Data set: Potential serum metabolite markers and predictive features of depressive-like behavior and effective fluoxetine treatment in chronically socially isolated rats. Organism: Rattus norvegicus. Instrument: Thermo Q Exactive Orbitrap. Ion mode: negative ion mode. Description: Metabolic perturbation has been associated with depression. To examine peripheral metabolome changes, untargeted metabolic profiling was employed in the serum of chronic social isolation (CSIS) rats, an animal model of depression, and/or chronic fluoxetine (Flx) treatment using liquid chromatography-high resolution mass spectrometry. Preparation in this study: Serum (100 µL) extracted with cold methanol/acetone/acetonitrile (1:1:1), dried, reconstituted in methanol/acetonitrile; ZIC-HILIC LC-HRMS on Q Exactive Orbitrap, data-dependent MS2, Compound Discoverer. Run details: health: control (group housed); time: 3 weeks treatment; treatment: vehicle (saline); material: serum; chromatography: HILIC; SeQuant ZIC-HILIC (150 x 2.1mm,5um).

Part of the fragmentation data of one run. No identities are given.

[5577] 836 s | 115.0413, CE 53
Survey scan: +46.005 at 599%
mass|intensity
91.9754|100
62.4539|50
59.1231|38

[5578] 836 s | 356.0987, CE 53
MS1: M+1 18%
mass|intensity
338.9079|57
217.8046|60
135.9650|64
91.9745|100
59.0136|66

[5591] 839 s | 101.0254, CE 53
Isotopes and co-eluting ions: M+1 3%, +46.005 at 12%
mass|intensity
101.0255|80
73.0295|100
71.0138|57
59.0137|56

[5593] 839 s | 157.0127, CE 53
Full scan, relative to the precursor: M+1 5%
mass|intensity
111.9054|15
89.0252|100
84.8808|14
81.0856|15

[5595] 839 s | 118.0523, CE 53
mass|intensity
74.0251|100
67.4244|35
64.5814|39
56.5278|35
55.1495|44
51.2674|34

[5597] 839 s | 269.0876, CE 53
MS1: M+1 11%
mass|intensity
239.2625|60
89.0253|100
76.0927|57
71.9440|42
60.0924|46

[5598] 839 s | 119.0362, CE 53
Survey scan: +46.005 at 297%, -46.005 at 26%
mass|intensity
117.0096|100
85.4415|83
58.8482|82
57.6545|75
56.3706|83

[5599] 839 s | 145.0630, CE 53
mass|intensity
145.0620|40
136.5310|32
134.3075|31
91.9735|100
82.4589|32
67.6721|29
50.5294|32

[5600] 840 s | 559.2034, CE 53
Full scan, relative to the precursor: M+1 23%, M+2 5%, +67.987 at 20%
mass|intensity
269.0684|43
91.9727|88
78.9593|100
56.9139|29

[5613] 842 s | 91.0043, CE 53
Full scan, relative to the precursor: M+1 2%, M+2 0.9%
mass|intensity
91.0295|100

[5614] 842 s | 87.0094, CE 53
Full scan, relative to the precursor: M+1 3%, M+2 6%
mass|intensity
87.0092|100
84.6235|18
63.0399|17

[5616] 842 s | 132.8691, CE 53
mass|intensity
132.8690|100
115.0051|42
71.0141|35
